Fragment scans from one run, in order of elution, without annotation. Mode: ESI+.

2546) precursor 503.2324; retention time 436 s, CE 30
99.0808 3
105.0701 100
106.0734 4
111.0443 3
113.0962 3
119.0492 42
217.0985 7
353.1872 2
393.0858 4
447.1687 4
503.2315 5

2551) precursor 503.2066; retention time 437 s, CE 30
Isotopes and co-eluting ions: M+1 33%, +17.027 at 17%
99.0807 3
105.0701 100
106.0735 5
111.0443 3
113.0962 4
119.0492 36
217.0985 11
337.0235 3
353.1870 3
393.0854 5
447.1685 6

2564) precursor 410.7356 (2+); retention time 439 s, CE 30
74.0971 16
80.0266 13
81.0705 14
100.1124 21
104.0709 13
115.0755 17
120.0575 100
122.0545 29
123.0804 11
123.1169 57
124.1121 13
136.0522 36
202.1072 47
202.1210 48
202.6228 12
203.1196 13
281.1023 14
619.3348 14

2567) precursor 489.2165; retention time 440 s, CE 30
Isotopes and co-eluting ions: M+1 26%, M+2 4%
57.0707 6
83.0497 8
105.0701 5
147.1167 2
203.0831 2
301.0595 10
377.0906 13
378.0929 2
433.1532 100
434.1566 22
489.2157 23

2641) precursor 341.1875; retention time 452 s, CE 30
57.0706 6
69.0706 20
83.0860 3
95.0859 3
109.1013 4
119.0492 4
123.1168 2
151.1480 3
175.0151 2
193.1583 2
195.1376 100
196.1410 17
229.0619 8
237.1481 3
255.1585 56
256.1619 12
285.1244 19
286.1282 3

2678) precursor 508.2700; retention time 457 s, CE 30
57.0707 2
83.0496 4
104.1074 3
105.0702 100
106.0735 26
119.0492 11
121.0648 3
129.0545 3
165.0310 5
184.0731 4
321.0283 3
331.1300 17
332.1336 3
367.3200 4
377.0909 7
387.1925 3
394.0890 3
395.1019 10

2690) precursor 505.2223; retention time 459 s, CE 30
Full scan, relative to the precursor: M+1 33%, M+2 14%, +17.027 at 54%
105.0701 100
106.0734 9
119.0492 7
217.0985 6
260.9918 2
337.0229 8
393.0853 10
447.1688 3
449.1475 2
503.2319 3

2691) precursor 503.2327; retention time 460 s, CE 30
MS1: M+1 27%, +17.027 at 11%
105.0701 100
111.0442 2
119.0492 11
136.0522 3
149.0361 2
165.0311 4
217.0984 35
218.1015 4
260.9917 3
337.0229 9
353.1867 10
393.0854 12
447.1687 20
448.1721 4
449.1485 3
503.2311 22

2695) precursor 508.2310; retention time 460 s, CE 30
83.0497 3
105.0701 100
106.0734 29
119.0492 7
120.0524 2
165.0309 3
331.1298 10
332.1331 3
337.0233 3
338.0262 3
367.3200 2
377.0905 6
393.0850 2
394.0889 4
395.1020 6
433.1526 2

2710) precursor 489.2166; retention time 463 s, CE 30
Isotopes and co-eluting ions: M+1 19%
57.0707 7
105.0701 100
111.0443 3
119.0492 15
123.1169 3
147.0204 5
165.0310 4
195.1167 3
209.1323 5
321.0280 24
331.1295 9
332.1334 5
377.0907 37
378.0941 7
393.0851 8
433.1529 16
434.1562 5
489.2156 11

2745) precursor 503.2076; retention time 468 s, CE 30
57.0707 3
83.0496 3
105.0701 100
111.0443 4
119.0492 16
217.0985 13
260.9919 5
337.0229 14
353.1869 4
393.0855 20
447.1688 7
449.1481 5

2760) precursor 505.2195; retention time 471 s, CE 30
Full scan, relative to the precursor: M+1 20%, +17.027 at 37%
57.0707 4
83.0496 4
105.0701 100
106.0734 8
119.0492 8
260.9919 8
337.0229 22
338.0265 3
393.0855 29
394.0889 5
449.1479 6

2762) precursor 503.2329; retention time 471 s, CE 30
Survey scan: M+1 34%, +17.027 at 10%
57.0707 6
83.0497 4
105.0702 100
111.0443 4
119.0492 20
147.1167 2
217.0985 5
260.9919 10
337.0231 25
393.0856 41
447.1680 2
449.1478 10
503.2317 2

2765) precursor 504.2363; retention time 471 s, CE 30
57.0707 5
83.0496 3
105.0701 100
106.0734 3
111.0442 3
119.0492 11
260.9918 10
337.0229 29
393.0855 41
394.0888 3
449.1482 9

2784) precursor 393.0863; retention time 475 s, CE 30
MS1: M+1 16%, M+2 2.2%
57.0707 19
83.0497 37
84.0529 3
89.0602 2
109.1012 2
126.0219 6
141.0697 2
149.0233 4
151.0154 4
159.0802 2
163.0154 5
175.0153 6
239.0460 4
260.9922 2
293.2236 3
337.0230 100
338.0265 15
393.0855 30

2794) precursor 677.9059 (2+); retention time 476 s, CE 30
100.0761 32
123.1169 100
124.1121 17
136.0524 47
138.0494 11
166.1590 11
184.1333 13
202.1072 66
284.1853 25
284.6830 72
285.1839 36
324.2165 17
371.2172 59
419.2309 20
469.2901 15
469.7901 11
485.2856 41
768.4621 11

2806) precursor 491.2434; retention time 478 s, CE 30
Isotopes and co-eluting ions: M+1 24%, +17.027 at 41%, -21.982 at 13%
57.0707 2
105.0336 2
105.0701 100
106.0735 9
119.0492 10
184.0733 2
209.1323 3
393.0853 3

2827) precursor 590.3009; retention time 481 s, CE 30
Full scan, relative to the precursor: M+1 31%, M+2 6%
95.0859 7
113.0963 100
114.0996 7

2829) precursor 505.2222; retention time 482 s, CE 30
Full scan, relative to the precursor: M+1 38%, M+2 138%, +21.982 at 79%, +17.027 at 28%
57.0707 4
83.0496 4
105.0701 100
106.0734 9
119.0492 19
120.0524 2
165.0310 2
260.9918 6
331.1296 8
337.0230 15
338.0266 3
377.0903 5
393.0854 19
394.0887 4
395.1013 6
447.1684 2
449.1484 4

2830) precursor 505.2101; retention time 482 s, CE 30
57.0707 3
83.0496 3
105.0701 100
106.0734 9
119.0492 17
260.9918 5
331.1299 8
337.0229 16
377.0905 4
393.0855 22
394.0886 4
395.1013 6
447.1685 2
449.1475 4

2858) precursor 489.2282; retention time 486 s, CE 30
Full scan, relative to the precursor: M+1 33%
83.0496 2
105.0701 100
106.0734 4
119.0492 14
209.1320 4
331.1295 9
332.1335 3

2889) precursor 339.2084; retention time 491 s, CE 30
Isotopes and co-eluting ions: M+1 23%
57.0707 5
69.0705 3
95.0858 2
109.1014 3
227.0463 5
227.0826 30
228.0860 3
283.1451 100
284.1484 20

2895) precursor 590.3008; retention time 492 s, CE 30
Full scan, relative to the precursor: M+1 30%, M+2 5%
95.0859 7
113.0962 100
114.0995 8

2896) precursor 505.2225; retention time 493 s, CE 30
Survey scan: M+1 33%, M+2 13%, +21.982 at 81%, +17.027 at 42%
57.0707 3
83.0496 4
105.0701 100
106.0734 9
119.0492 28
123.1169 4
290.2470 11
291.2503 4
315.0752 3
337.0236 3
393.0857 6
447.1689 17
448.1723 8
461.2617 4
503.2315 6

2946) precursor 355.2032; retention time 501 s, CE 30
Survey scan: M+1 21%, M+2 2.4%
57.0707 9
69.0705 5
119.0492 4
175.0152 34
176.0185 2
187.0151 5
201.0307 3
231.0776 27
232.0809 3
243.0775 36
244.0810 5
299.1400 100
300.1434 20
355.2029 3

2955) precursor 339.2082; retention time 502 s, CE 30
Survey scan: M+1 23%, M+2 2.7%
57.0707 7
69.0706 5
81.0704 2
83.0861 4
95.0859 4
97.1016 3
109.1014 4
119.0493 3
121.1012 2
123.1168 3
227.0827 32
228.0860 5
283.1451 100
284.1485 19
339.2085 2

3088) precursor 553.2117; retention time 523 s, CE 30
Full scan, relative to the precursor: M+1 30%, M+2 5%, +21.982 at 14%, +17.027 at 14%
83.0497 3
105.0701 100
106.0734 8
184.0729 3
349.0230 3
405.0855 24
406.0887 4

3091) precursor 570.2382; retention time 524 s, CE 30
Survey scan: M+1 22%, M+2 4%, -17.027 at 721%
57.0707 3
89.0603 4
105.0701 100
106.0734 8
184.0736 5
405.0853 9

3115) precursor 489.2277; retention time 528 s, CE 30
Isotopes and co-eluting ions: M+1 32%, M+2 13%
105.0701 100
106.0733 8
119.0492 18
176.9922 4
331.1297 15
433.1530 4
445.2687 8

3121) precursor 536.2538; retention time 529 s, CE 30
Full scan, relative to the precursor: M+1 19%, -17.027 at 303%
57.0707 7
91.0578 6
105.0701 41
119.0492 12
123.1170 4
136.0520 4
167.0551 7
260.9917 10
299.0611 13
300.0618 4
331.1300 8
337.0228 28
393.0854 100
394.0891 19
395.0992 6
433.1528 4
449.1479 34
450.1509 11

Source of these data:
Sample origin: Cricetulus griseus
Acquired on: Thermo Q Exactive Orbitrap
Extract: acidified chloroform/methanol (1:2)
Material: Golgi membrane from CHO cells
This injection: chromatography: Reversed phase; ACQUITY BEH C8 column (2.1 × 100 mm, 1.7 µm); Golgi membrane sample
Project: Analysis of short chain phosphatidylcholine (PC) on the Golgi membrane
